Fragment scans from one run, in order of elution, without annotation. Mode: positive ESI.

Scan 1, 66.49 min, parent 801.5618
weak (below 10%): m/z 661.768 729.335
medium (10-40%): m/z 185.074 220.148 749.616 784.824 785.607
strong (above 40% of base peak): m/z 184.048 219.142 767.544

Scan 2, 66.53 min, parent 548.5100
weak (below 10%): m/z 283.186 310.289 341.152
medium (10-40%): m/z 265.226 342.137 475.413 531.560
strong (above 40% of base peak): m/z 282.260 284.277 530.553

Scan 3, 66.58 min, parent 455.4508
weak (below 10%): m/z 199.138 225.183 287.343 300.348 328.362 329.352 343.336 438.474
strong (above 40% of base peak): m/z 437.448

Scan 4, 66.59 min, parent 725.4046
weak (below 10%): m/z 361.386 681.690 706.824
medium (10-40%): m/z 333.356 339.995 364.279 365.320 707.880
strong (above 40% of base peak): m/z 351.289 708.592

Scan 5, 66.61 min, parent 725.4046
weak (below 10%): m/z 361.437 627.706
medium (10-40%): m/z 333.379 340.054 364.344 365.358 706.760 707.763
strong (above 40% of base peak): m/z 351.350 708.479

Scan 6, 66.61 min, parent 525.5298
weak (below 10%): m/z 95.086 123.118 241.173 413.060 431.059
medium (10-40%): m/z 239.049 337.027 449.075 470.127
strong (above 40% of base peak): m/z 469.122

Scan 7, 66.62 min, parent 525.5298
weak (below 10%): m/z 351.401 470.213
medium (10-40%): m/z 453.524 508.534
strong (above 40% of base peak): m/z 469.156 507.557

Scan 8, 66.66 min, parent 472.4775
strong (above 40% of base peak): m/z 96.956 118.053 122.882 171.010 243.170 308.353 350.666

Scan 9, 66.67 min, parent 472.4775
weak (below 10%): m/z 346.297 419.780
medium (10-40%): m/z 273.097 278.343 412.145 413.431 417.263 426.373
strong (above 40% of base peak): m/z 454.488 455.356

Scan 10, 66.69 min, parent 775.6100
weak (below 10%): m/z 634.718 757.746
medium (10-40%): m/z 185.063
strong (above 40% of base peak): m/z 184.073

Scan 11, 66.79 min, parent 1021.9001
medium (10-40%): m/z 424.518 580.113 664.769 693.092 892.225 961.095 962.014 987.058 1005.098
strong (above 40% of base peak): m/z 1003.742

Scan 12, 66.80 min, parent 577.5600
weak (below 10%): m/z 282.282 296.289 311.309 312.312
medium (10-40%): m/z 283.286 294.282 295.286 559.534 560.538
strong (above 40% of base peak): m/z 577.565

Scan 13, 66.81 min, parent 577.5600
weak (below 10%): m/z 312.326
medium (10-40%): m/z 282.279 283.287 293.286 294.263 295.287 296.267 309.348
strong (above 40% of base peak): m/z 559.576 560.583

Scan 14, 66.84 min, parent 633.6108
weak (below 10%): m/z 283.278 377.416 543.660 573.613 587.713
medium (10-40%): m/z 575.657 597.668 614.765 616.579
strong (above 40% of base peak): m/z 615.669

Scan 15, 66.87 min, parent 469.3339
weak (below 10%): m/z 399.484 414.185 427.478
medium (10-40%): m/z 213.039 397.470 452.488
strong (above 40% of base peak): m/z 329.252 413.117 451.420

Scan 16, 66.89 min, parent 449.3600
medium (10-40%): m/z 143.047 393.119 430.922
strong (above 40% of base peak): m/z 141.061 142.105 289.124 290.178 291.182 308.258 309.166

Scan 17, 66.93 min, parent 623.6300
medium (10-40%): m/z 299.308 323.179 327.340 353.191 387.152 511.197 565.570
strong (above 40% of base peak): m/z 117.011 361.100 417.163

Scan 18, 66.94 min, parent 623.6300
weak (below 10%): m/z 336.183 434.294 510.266 566.366 605.593
medium (10-40%): m/z 361.128 511.354
strong (above 40% of base peak): m/z 417.175 565.619 567.323

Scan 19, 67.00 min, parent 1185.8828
medium (10-40%): m/z 515.577 944.256 974.622 1080.142 1083.929 1133.876
strong (above 40% of base peak): m/z 616.655 992.955 1014.016 1020.137

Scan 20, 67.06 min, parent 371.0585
weak (below 10%): m/z 259.152 268.899 311.031
medium (10-40%): m/z 194.997 294.961 353.169 355.106
strong (above 40% of base peak): m/z 329.005

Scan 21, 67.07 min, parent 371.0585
weak (below 10%): m/z 259.079 268.943 311.040
medium (10-40%): m/z 195.021 295.002 353.058 355.154
strong (above 40% of base peak): m/z 329.047

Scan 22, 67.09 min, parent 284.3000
weak (below 10%): m/z 186.225 214.241 239.187 268.054
medium (10-40%): m/z 158.179 249.242 256.274 266.226
strong (above 40% of base peak): m/z 267.244

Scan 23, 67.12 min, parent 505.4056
weak (below 10%): m/z 151.134 235.069 253.090 283.098 319.265 417.773 450.258 474.310
strong (above 40% of base peak): m/z 487.479 488.354

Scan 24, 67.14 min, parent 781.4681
medium (10-40%): m/z 365.280 418.323 764.610
strong (above 40% of base peak): m/z 364.293 389.398 390.381 392.334 393.310 407.425 763.650

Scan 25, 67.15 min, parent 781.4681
medium (10-40%): m/z 364.254 365.269 390.293 418.333 764.463
strong (above 40% of base peak): m/z 389.335 392.280 393.293 407.388 763.604

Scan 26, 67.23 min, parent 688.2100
medium (10-40%): m/z 167.057 227.042 287.010 359.034 360.033
strong (above 40% of base peak): m/z 149.046 225.045 361.029 362.030 363.028

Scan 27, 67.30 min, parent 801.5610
weak (below 10%): m/z 184.984 203.169 660.727 728.357 782.797
medium (10-40%): m/z 183.995 783.834 784.533
strong (above 40% of base peak): m/z 219.108

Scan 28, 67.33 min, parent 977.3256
medium (10-40%): m/z 529.622 591.601 617.618 940.821 947.343
strong (above 40% of base peak): m/z 919.627 920.641 921.800 941.998 959.051

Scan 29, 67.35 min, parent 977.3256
medium (10-40%): m/z 689.985 709.845 760.829 812.691 912.656 960.623
strong (above 40% of base peak): m/z 921.807 941.990 959.022 959.934

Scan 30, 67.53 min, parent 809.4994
weak (below 10%): m/z 184.012 668.751 750.560 790.599
medium (10-40%): m/z 339.993 749.664 791.697 792.585
strong (above 40% of base peak): m/z 417.435 435.444

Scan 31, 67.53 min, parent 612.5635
weak (below 10%): m/z 285.015 355.076 356.067 357.072 444.186 476.896
medium (10-40%): m/z 499.244 556.312
strong (above 40% of base peak): m/z 264.271 500.248

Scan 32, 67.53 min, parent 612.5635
weak (below 10%): m/z 355.169 555.388
medium (10-40%): m/z 264.249 357.077 594.608
strong (above 40% of base peak): m/z 313.287 339.305 556.388 577.615 595.565

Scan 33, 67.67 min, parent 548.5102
weak (below 10%): m/z 294.306 419.390 436.404 539.728
medium (10-40%): m/z 531.500
strong (above 40% of base peak): m/z 282.268 284.297 475.365 530.570

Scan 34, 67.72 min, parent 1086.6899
weak (below 10%): m/z 957.676
medium (10-40%): m/z 1012.920
strong (above 40% of base peak): m/z 1013.677 1069.719

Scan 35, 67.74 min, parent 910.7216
medium (10-40%): m/z 511.514 626.423 657.362 815.622 831.861 850.366 872.859 875.626
strong (above 40% of base peak): m/z 847.666 892.890

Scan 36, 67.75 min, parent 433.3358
medium (10-40%): m/z 307.224
strong (above 40% of base peak): m/z 85.098 127.052 141.082 275.048 289.104 320.925 322.896 377.098 415.438

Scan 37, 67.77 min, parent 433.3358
medium (10-40%): m/z 307.093
strong (above 40% of base peak): m/z 85.097 127.049 141.099 275.086 289.109 320.914 322.928 377.114 415.400

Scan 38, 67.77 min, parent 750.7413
weak (below 10%): m/z 187.083 361.279 516.201
medium (10-40%): m/z 185.079 186.080 387.294
strong (above 40% of base peak): m/z 184.075

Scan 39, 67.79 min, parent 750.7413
medium (10-40%): m/z 184.047 387.294 609.560 617.666 627.624 715.764
strong (above 40% of base peak): m/z 364.318 390.310 732.695 733.811

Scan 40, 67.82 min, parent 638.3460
weak (below 10%): m/z 283.266 310.314 311.296 337.027 393.091 394.094
medium (10-40%): m/z 525.185 526.189 581.248
strong (above 40% of base peak): m/z 582.252

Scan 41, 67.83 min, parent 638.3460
weak (below 10%): m/z 311.280 339.277 619.699
medium (10-40%): m/z 581.290
strong (above 40% of base peak): m/z 582.277 621.264

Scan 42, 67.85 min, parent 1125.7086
medium (10-40%): m/z 505.507 857.615 899.503 1012.811 1068.030 1069.829 1090.597 1108.167
strong (above 40% of base peak): m/z 955.672 1011.631

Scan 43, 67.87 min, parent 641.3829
medium (10-40%): m/z 194.941 269.209 283.286 297.254 384.335 412.469 585.493 622.612
strong (above 40% of base peak): m/z 623.586 624.480

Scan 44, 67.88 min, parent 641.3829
medium (10-40%): m/z 283.350 297.371 584.029 585.326 622.801
strong (above 40% of base peak): m/z 195.065 384.360 412.502 623.716 624.612

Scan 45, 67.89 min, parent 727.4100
weak (below 10%): m/z 334.351
medium (10-40%): m/z 333.387 340.150 341.117 342.090 352.419 353.422 708.809
strong (above 40% of base peak): m/z 351.353 710.257

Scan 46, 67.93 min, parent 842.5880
weak (below 10%): m/z 184.079 731.387 795.673 823.851 825.730
medium (10-40%): m/z 824.784
strong (above 40% of base peak): m/z 787.425

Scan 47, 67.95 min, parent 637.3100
weak (below 10%): m/z 393.090
medium (10-40%): m/z 525.185 637.311
strong (above 40% of base peak): m/z 581.249

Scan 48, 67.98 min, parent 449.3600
medium (10-40%): m/z 143.105 289.145 307.300 308.303 309.291
strong (above 40% of base peak): m/z 141.177 142.117 290.147 291.209 431.450

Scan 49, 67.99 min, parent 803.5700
weak (below 10%): m/z 121.029 125.001 186.081
medium (10-40%): m/z 185.079 750.481 768.489
strong (above 40% of base peak): m/z 184.075

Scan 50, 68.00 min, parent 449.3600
medium (10-40%): m/z 99.111 143.068
strong (above 40% of base peak): m/z 141.082 142.091 289.240 290.193 291.173 308.224 309.192 431.349

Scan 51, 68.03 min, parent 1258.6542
medium (10-40%): m/z 640.708 795.258 889.778 897.782 1060.606 1146.470 1222.372 1223.955 1240.977
strong (above 40% of base peak): m/z 965.698

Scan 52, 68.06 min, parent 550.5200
weak (below 10%): m/z 475.466 479.131 514.688
medium (10-40%): m/z 460.527 496.677 532.582 533.544
strong (above 40% of base peak): m/z 476.493 477.517 478.510

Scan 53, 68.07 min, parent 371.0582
weak (below 10%): m/z 268.957 310.985 355.174
medium (10-40%): m/z 194.972 295.003 353.055
strong (above 40% of base peak): m/z 329.021

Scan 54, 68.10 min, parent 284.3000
weak (below 10%): m/z 142.165 150.134 151.118 152.117 213.195
medium (10-40%): m/z 248.303 256.308
strong (above 40% of base peak): m/z 249.226 266.229 267.333

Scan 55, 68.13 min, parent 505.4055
weak (below 10%): m/z 249.266 253.252 433.343 445.428 450.111 453.542 477.677
medium (10-40%): m/z 235.228
strong (above 40% of base peak): m/z 487.565 488.449

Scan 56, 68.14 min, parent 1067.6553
weak (below 10%): m/z 787.340
medium (10-40%): m/z 1011.592
strong (above 40% of base peak): m/z 843.403 899.466 955.529

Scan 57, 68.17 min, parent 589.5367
weak (below 10%): m/z 306.348 325.362 460.462 531.566 543.886 561.653
medium (10-40%): m/z 305.356 553.641 572.643
strong (above 40% of base peak): m/z 571.663

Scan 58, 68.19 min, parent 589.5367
weak (below 10%): m/z 307.351 325.397 333.373 531.619 547.628
medium (10-40%): m/z 305.344 553.588 572.577
strong (above 40% of base peak): m/z 571.554 589.531

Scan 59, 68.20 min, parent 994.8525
medium (10-40%): m/z 381.407 479.587 966.652
strong (above 40% of base peak): m/z 409.343 465.420 649.697 721.810 805.925 976.850 977.817

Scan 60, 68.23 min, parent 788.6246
weak (below 10%): m/z 731.401 733.382
medium (10-40%): m/z 732.349
strong (above 40% of base peak): m/z 184.045

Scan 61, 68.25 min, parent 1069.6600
weak (below 10%): m/z 788.341 789.346 1012.600
medium (10-40%): m/z 844.407 845.410 900.468 956.532 1013.598
strong (above 40% of base peak): m/z 901.473 957.537

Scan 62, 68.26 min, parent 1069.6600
weak (below 10%): m/z 956.678 1011.877 1014.687
medium (10-40%): m/z 957.639 1012.796
strong (above 40% of base peak): m/z 1013.680

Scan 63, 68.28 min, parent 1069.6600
weak (below 10%): m/z 956.670 1011.919 1014.674
medium (10-40%): m/z 957.637
strong (above 40% of base peak): m/z 1012.910 1013.672

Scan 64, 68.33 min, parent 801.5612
weak (below 10%): m/z 185.017 203.097 504.250 782.820
medium (10-40%): m/z 184.038 660.650 728.463 783.850 784.626
strong (above 40% of base peak): m/z 219.166

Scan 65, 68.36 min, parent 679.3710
weak (below 10%): m/z 184.008 310.321 451.379 551.099 621.462
medium (10-40%): m/z 567.337 660.783 662.488
strong (above 40% of base peak): m/z 623.393 661.694

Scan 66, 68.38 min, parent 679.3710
weak (below 10%): m/z 184.116 185.213 423.477
medium (10-40%): m/z 479.586 567.354 620.617 660.774 662.500
strong (above 40% of base peak): m/z 623.414 661.663

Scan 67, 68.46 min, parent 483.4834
strong (above 40% of base peak): m/z 95.087 97.102 109.102 111.118 123.118 125.097 194.067 329.177 343.187 465.450

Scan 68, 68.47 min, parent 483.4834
weak (below 10%): m/z 329.378
medium (10-40%): m/z 411.444
strong (above 40% of base peak): m/z 465.506 483.479

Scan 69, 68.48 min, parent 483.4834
weak (below 10%): m/z 343.366
medium (10-40%): m/z 411.391 466.453
strong (above 40% of base peak): m/z 465.523

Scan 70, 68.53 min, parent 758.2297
medium (10-40%): m/z 184.075 221.087 225.045 239.097
strong (above 40% of base peak): m/z 149.046 281.054 299.065 355.074 359.032 415.041

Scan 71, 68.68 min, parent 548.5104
weak (below 10%): m/z 264.272 265.270 285.262 474.303
medium (10-40%): m/z 281.315 531.560
strong (above 40% of base peak): m/z 282.282 284.304 475.438 530.637

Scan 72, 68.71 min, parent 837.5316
weak (below 10%): m/z 184.128 643.437 818.881 820.748
medium (10-40%): m/z 340.010 777.772 778.723 819.906
strong (above 40% of base peak): m/z 445.493 463.511

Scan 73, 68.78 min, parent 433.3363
medium (10-40%): m/z 149.054 293.250
strong (above 40% of base peak): m/z 127.144 141.154 275.178 289.175 321.020 322.948 377.163 415.440

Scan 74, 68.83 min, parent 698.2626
medium (10-40%): m/z 167.057 281.054 295.106 311.298 369.126
strong (above 40% of base peak): m/z 149.046 221.087 225.045 239.097 299.065

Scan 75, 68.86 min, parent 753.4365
weak (below 10%): m/z 380.043 393.435 612.509 723.510
medium (10-40%): m/z 340.029 361.370 734.742 735.859 736.577
strong (above 40% of base peak): m/z 379.344

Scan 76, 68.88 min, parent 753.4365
weak (below 10%): m/z 340.753 559.609 612.722 723.440 734.865
medium (10-40%): m/z 339.926 361.347 735.813 736.618
strong (above 40% of base peak): m/z 379.352

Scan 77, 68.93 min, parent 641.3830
medium (10-40%): m/z 283.347 438.456 451.499 583.476 622.752
strong (above 40% of base peak): m/z 195.022 424.512 452.434 623.696 624.544

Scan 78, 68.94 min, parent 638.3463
weak (below 10%): m/z 283.266 311.297 337.027 393.091 394.094 525.186
medium (10-40%): m/z 526.189 581.248
strong (above 40% of base peak): m/z 582.252

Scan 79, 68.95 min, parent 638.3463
weak (below 10%): m/z 526.282 583.353 620.793
medium (10-40%): m/z 581.319 621.471
strong (above 40% of base peak): m/z 582.312

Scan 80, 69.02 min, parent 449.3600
medium (10-40%): m/z 85.086 99.136 289.221 308.193
strong (above 40% of base peak): m/z 141.135 142.126 290.241 291.187 309.219 431.460

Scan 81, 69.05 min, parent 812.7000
weak (below 10%): m/z 525.521 539.563 637.630 650.843 651.612 777.723
medium (10-40%): m/z 184.057 632.794 795.616
strong (above 40% of base peak): m/z 794.742

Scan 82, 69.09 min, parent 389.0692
weak (below 10%): m/z 95.130 165.138 195.126 319.337 329.253 332.306 333.364
medium (10-40%): m/z 370.362 372.275
strong (above 40% of base peak): m/z 371.260

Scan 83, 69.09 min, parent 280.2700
weak (below 10%): m/z 95.087 109.102 114.093 123.118 128.108 142.124 165.166
medium (10-40%): m/z 245.229
strong (above 40% of base peak): m/z 263.240 280.266

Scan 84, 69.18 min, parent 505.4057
weak (below 10%): m/z 315.086 397.452 421.485 449.403 468.005
medium (10-40%): m/z 417.333 433.402 455.557
strong (above 40% of base peak): m/z 487.489 488.363

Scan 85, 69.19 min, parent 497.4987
weak (below 10%): m/z 480.548
medium (10-40%): m/z 425.471
strong (above 40% of base peak): m/z 479.556

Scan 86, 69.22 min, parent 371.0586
weak (below 10%): m/z 268.953 355.083
medium (10-40%): m/z 195.039 294.995 311.049 353.074
strong (above 40% of base peak): m/z 329.051

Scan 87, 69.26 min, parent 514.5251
medium (10-40%): m/z 176.169 388.437 405.247 437.310 457.424 459.226 479.525 504.847
strong (above 40% of base peak): m/z 496.521 497.450

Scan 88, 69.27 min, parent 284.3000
weak (below 10%): m/z 142.135 150.130 168.209 200.135 224.258
medium (10-40%): m/z 158.117 256.265
strong (above 40% of base peak): m/z 249.296 266.253 267.255

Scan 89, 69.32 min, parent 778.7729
weak (below 10%): m/z 522.587 654.746 731.782
medium (10-40%): m/z 742.833 760.890 761.754
strong (above 40% of base peak): m/z 743.707

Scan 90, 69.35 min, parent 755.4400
weak (below 10%): m/z 250.271 695.557 738.890
medium (10-40%): m/z 339.988 342.095 363.402 380.438 736.734
strong (above 40% of base peak): m/z 379.419 738.268

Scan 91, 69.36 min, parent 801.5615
weak (below 10%): m/z 203.053 727.529 728.572 782.876
medium (10-40%): m/z 183.987 783.945 784.683
strong (above 40% of base peak): m/z 219.129

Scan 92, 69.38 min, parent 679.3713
medium (10-40%): m/z 395.402 423.331 451.327 507.675 548.566 549.832 607.680 623.326
strong (above 40% of base peak): m/z 661.463 662.563

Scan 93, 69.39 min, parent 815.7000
weak (below 10%): m/z 185.956 194.969 796.807
medium (10-40%): m/z 184.983 797.790
strong (above 40% of base peak): m/z 184.001

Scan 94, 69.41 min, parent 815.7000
weak (below 10%): m/z 186.006 194.964 796.723
medium (10-40%): m/z 184.980 797.755
strong (above 40% of base peak): m/z 184.026

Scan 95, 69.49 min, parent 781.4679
weak (below 10%): m/z 325.334 508.517
medium (10-40%): m/z 339.991 725.486 746.645 762.771 764.765
strong (above 40% of base peak): m/z 389.459 407.411 763.894

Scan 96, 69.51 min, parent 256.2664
weak (below 10%): m/z 113.847
medium (10-40%): m/z 142.085 180.081 198.163 200.183 210.200 214.232 228.163
strong (above 40% of base peak): m/z 238.189 239.127

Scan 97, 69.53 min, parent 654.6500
medium (10-40%): m/z 213.215 227.119 269.265 423.474 465.553
strong (above 40% of base peak): m/z 241.217 451.504 479.567 636.828 637.536

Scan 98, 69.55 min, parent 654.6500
medium (10-40%): m/z 213.116 227.150 241.158 423.454 437.492
strong (above 40% of base peak): m/z 451.469 465.510 479.493 636.741 637.476

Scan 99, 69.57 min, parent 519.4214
weak (below 10%): m/z 241.258 249.221 281.130 447.523 459.322 475.520
medium (10-40%): m/z 469.552 483.527 502.337
strong (above 40% of base peak): m/z 501.490

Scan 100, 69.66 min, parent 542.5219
medium (10-40%): m/z 129.091 337.072 360.066 383.959 486.001
strong (above 40% of base peak): m/z 243.019 290.178 374.856 524.526

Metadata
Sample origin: Mus musculus
MS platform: LTQ Orbitrap Velos
Preparation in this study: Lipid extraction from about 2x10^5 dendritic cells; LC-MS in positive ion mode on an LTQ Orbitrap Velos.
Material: dendritic cells
Time: 0 h
Treatment: untreated
Method: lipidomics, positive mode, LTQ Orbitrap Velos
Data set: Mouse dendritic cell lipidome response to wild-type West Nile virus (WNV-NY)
